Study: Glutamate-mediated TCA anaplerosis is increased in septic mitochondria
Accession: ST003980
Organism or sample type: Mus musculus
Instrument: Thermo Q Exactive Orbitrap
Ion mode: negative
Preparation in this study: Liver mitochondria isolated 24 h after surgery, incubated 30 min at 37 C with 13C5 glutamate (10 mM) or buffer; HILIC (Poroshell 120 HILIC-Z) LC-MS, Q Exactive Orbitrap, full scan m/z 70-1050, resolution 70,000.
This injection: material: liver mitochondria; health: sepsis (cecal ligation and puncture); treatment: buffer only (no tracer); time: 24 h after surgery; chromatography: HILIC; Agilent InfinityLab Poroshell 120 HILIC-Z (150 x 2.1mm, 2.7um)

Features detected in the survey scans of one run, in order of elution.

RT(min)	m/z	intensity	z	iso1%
10.45	393.156	4.0e5	1	17
10.45	187.109	3.4e5	-	-
10.46	341.110	4.1e6	-	-
10.47	293.152	1.4e6	-	-
10.47	357.179	7.7e5	1	15
10.47	417.201	2.5e5	1	17
10.49	127.015	1.9e6	-	-
10.49	345.017	1.9e5	-	-
10.51	294.155	2.1e5	-	-
10.52	214.182	3.9e6	-	-
10.52	201.089	4.7e5	-	-
10.53	442.269	3.0e5	1	23
10.53	296.185	2.9e5	-	-
10.53	766.337	2.6e5	1	36
10.54	277.124	2.4e6	1	11
10.54	313.101	5.3e5	-	-
10.54	445.158	4.7e5	-	-
10.55	320.093	2.6e5	-	-
10.56	295.095	2.1e5	-	-
10.57	343.131	3.0e5	-	-
10.62	387.027	4.0e5	-	-
10.63	126.905	1.2e6	-	-
10.65	290.116	2.3e5	-	-
10.67	119.035	7.1e5	-	-
10.67	311.108	3.1e5	-	-
10.67	227.055	2.4e5	-	-
10.74	349.050	4.2e5	1	13
10.75	229.070	2.8e6	1	9
10.75	267.047	1.1e6	1	9
10.75	311.074	2.7e5	-	-
10.77	405.216	8.2e5	1	20
10.78	245.115	1.3e6	-	-
10.80	119.035	7.1e5	-	-
10.82	78.959	6.7e5	-	-
10.83	272.126	2.0e5	-	-
10.86	126.905	1.6e6	-	-
10.86	305.024	1.2e6	-	-
10.87	223.021	2.4e6	1	8
10.87	238.040	9.0e5	1	9
10.87	119.035	6.3e5	-	-
